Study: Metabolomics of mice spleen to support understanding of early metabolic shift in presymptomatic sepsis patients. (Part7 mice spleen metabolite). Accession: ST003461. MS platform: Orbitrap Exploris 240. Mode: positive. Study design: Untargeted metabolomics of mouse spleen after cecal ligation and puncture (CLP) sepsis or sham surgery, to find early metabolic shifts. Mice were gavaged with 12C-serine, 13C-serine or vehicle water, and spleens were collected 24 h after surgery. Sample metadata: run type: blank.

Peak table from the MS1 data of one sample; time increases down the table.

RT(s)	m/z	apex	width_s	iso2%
13	403.860	9.5e4	18	-
13	485.811	7.1e4	55	-
13	145.954	4.5e4	44	-
13	122.009	3.5e4	80	-
13	488.822	3.4e4	51	-
13	171.033	2.9e4	19	-
13	175.026	2.4e4	21	-
13	355.288	2.2e4	56	-
13	151.985	2.1e4	21	-
13	137.046	2.0e4	61	-
13	415.845	5.9e4	25	-
13	401.866	3.0e4	18	-
13	167.972	2.8e4	36	-
13	120.081	2.8e4	43	-
13	174.029	2.1e4	16	-
13	281.247	2.1e4	54	-
13	290.926	1.9e4	14	-
14	97.040	2.7e4	78	-
14	203.139	2.2e4	39	-
14	271.227	2.1e4	73	-
14	240.891	2.1e4	37	-
15	158.017	8.2e4	28	-
15	446.852	4.0e4	28	-
15	172.033	2.7e4	22	-
15	241.216	2.5e4	78	-
16	157.018	8.4e4	31	-
16	99.964	4.1e4	32	-
16	512.634	3.1e4	26	-
16	110.060	2.1e4	77	-
17	161.010	6.5e4	28	-
17	173.029	2.6e5	24	-
17	237.221	2.4e4	78	-
18	79.956	3.7e5	27	-
18	417.840	1.4e5	26	-
18	160.013	5.9e4	28	-
18	115.087	2.3e4	31	-
19	80.049	3.4e5	72	-
19	512.300	3.8e4	30	-
19	416.844	2.6e4	20	-
19	130.032	2.2e4	78	-
19	499.806	2.0e4	29	-
20	433.818	8.6e4	32	-
20	430.823	7.2e4	37	-
20	677.335	5.0e4	39	-
20	127.123	2.2e4	41	-
20	148.977	2.0e5	56	-
20	271.909	3.8e4	32	-
22	258.901	9.1e4	42	-
22	399.804	4.1e4	48	-
22	401.801	3.6e4	50	-
22	429.824	1.2e5	36	-
22	448.846	3.8e4	32	-
22	450.846	3.4e4	30	-
22	435.814	2.5e4	36	-
22	166.086	2.5e4	58	-
23	703.884	2.5e4	6	-
24	102.972	2.1e4	4	-
25	418.811	1.1e5	49	-
25	660.308	3.3e4	24	-
26	98.060	2.7e4	77	-
27	416.816	3.2e4	48	-
27	402.799	2.6e4	49	-
27	461.830	4.5e4	44	-
27	190.988	2.6e4	56	-
27	115.095	2.6e4	80	-
28	174.989	1.9e4	45	-
29	100.039	2.1e4	68	-
30	398.805	5.4e4	49	-
30	445.798	3.6e4	43	-
30	419.812	2.4e4	32	-
30	277.881	2.2e4	49	-
30	267.896	2.4e4	49	-
31	131.070	2.3e4	78	-
32	400.800	1.9e5	50	-
32	260.878	2.6e4	46	-
32	505.831	4.4e4	45	-
32	85.101	3.0e4	77	-
32	102.972	2.9e4	26	-
32	472.731	2.2e4	40	-
35	127.050	2.5e4	78	-
35	420.810	2.6e4	49	-
37	154.982	4.4e4	51	-
38	463.827	5.4e4	43	-
38	172.992	1.9e5	50	-
38	257.917	3.9e4	43	-
38	171.996	2.1e4	49	-
40	480.836	1.1e5	48	-
40	478.840	2.7e4	46	-
40	471.795	1.9e4	31	-
41	124.039	2.3e4	77	-
41	125.071	2.0e4	70	-
42	462.825	3.0e5	48	-
42	118.966	1.6e5	53	-
42	460.830	7.9e4	46	-
42	467.801	6.6e4	54	-
42	464.825	5.4e4	46	-
42	422.804	3.6e4	53	-
42	466.818	3.0e4	50	-
42	130.050	2.5e4	76	-
42	265.875	2.2e4	39	-
